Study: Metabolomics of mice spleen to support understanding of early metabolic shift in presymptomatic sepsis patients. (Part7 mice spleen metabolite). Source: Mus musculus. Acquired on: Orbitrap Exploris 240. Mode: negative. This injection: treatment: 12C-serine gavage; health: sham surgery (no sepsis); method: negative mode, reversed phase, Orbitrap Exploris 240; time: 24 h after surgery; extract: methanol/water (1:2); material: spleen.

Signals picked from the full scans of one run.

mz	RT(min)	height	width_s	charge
289.895	6.99	3.7e4	60	-
378.217	7.00	1.4e5	3	-
405.236	7.00	1.1e5	3	-
410.227	7.00	7.7e4	3	-
199.044	7.00	7.0e4	3	-
442.165	7.00	6.1e4	3	-
468.113	7.00	3.5e4	3	-
196.025	7.00	3.4e4	3	-
872.956	7.02	1.4e5	3	2
133.906	7.02	6.4e4	3	-
180.989	7.03	1.2e5	4	-
734.850	7.03	7.0e4	3	2
137.024	7.03	3.3e4	5	-
101.981	7.04	6.7e4	58	-
243.124	7.04	5.0e4	3	-
376.224	7.04	4.3e4	3	-
197.963	7.05	1.3e5	151	-
334.036	7.05	6.1e4	3	-
556.720	7.05	4.8e4	18	-
157.087	7.05	3.9e4	3	-
241.054	7.05	3.5e4	3	-
182.989	7.06	8.1e4	9	-
324.007	7.06	5.0e4	4	-
514.325	7.07	6.4e4	3	-
487.306	7.07	5.0e4	3	-
608.735	7.07	3.4e4	71	-
285.080	7.08	5.4e4	3	-
230.986	7.09	1.0e5	3	-
102.934	7.09	5.4e4	6	-
227.093	7.10	1.0e5	3	-
152.978	7.10	5.4e4	64	-
210.884	7.10	4.9e4	24	-
261.134	7.11	1.0e5	3	-
554.720	7.14	7.2e4	45	-
133.907	7.14	7.2e4	22	-
102.934	7.16	5.1e4	7	-
426.829	7.16	3.3e4	10	-
575.342	7.17	2.0e5	3	-
548.323	7.17	1.8e5	3	-
571.329	7.17	1.4e5	3	-
558.351	7.17	1.1e5	3	-
512.346	7.17	9.0e4	3	-
205.014	7.17	4.7e4	20	-
239.093	7.18	1.6e5	3	-
398.191	7.18	4.1e4	3	-
195.103	7.18	3.6e4	3	-
690.694	7.18	3.3e4	38	-
226.892	7.19	6.1e4	14	-
193.858	7.19	4.8e4	6	-
216.864	7.19	3.5e4	25	-
83.931	7.19	3.2e4	17	-
281.902	7.20	3.4e4	15	-
148.879	7.21	1.5e5	43	-
209.923	7.21	3.8e4	40	-
211.098	7.24	1.2e5	3	-
300.938	7.24	4.1e4	3	-
230.986	7.24	3.4e4	5	-
183.005	7.25	1.3e5	3	-
185.082	7.25	5.9e4	5	-
301.932	7.27	9.1e4	3	-
249.032	7.27	6.2e4	3	-
339.956	7.28	1.6e5	3	-
332.020	7.28	1.2e5	3	-
125.097	7.28	8.8e4	3	-
223.028	7.28	7.7e4	3	-
329.927	7.28	7.2e4	3	-
321.991	7.28	7.1e4	3	-
209.079	7.28	6.2e4	3	-
299.096	7.28	6.1e4	3	-
178.880	7.30	5.6e4	44	-
178.904	7.31	3.8e4	19	-
348.051	7.32	2.0e5	3	-
338.023	7.32	1.7e5	3	-
362.031	7.32	7.3e4	3	-
327.994	7.32	7.2e4	3	-
340.019	7.32	5.6e4	3	-
255.070	7.32	4.5e4	3	-
329.991	7.32	4.1e4	3	-
176.909	7.32	3.1e4	18	-
102.934	7.34	5.9e4	7	-
84.991	7.34	3.3e4	39	-
214.145	7.36	1.2e5	3	-
303.145	7.36	4.3e4	3	-
253.192	7.38	2.0e5	3	-
357.196	7.38	1.4e5	3	-
384.861	7.38	7.9e4	104	-
102.934	7.38	6.0e4	5	-
255.062	7.39	1.2e5	3	-
371.255	7.39	4.1e4	4	-
684.413	7.40	1.9e5	3	-
385.961	7.40	1.1e5	3	-
223.028	7.40	1.1e5	3	-
287.198	7.41	1.7e5	3	-
185.082	7.41	6.8e4	5	-
570.320	7.42	3.9e4	5	-
102.957	7.42	3.7e4	33	-
554.393	7.43	2.1e5	3	-
210.077	7.43	8.1e4	3	-
243.172	7.45	3.2e4	3	-
299.027	7.46	1.6e5	4	-
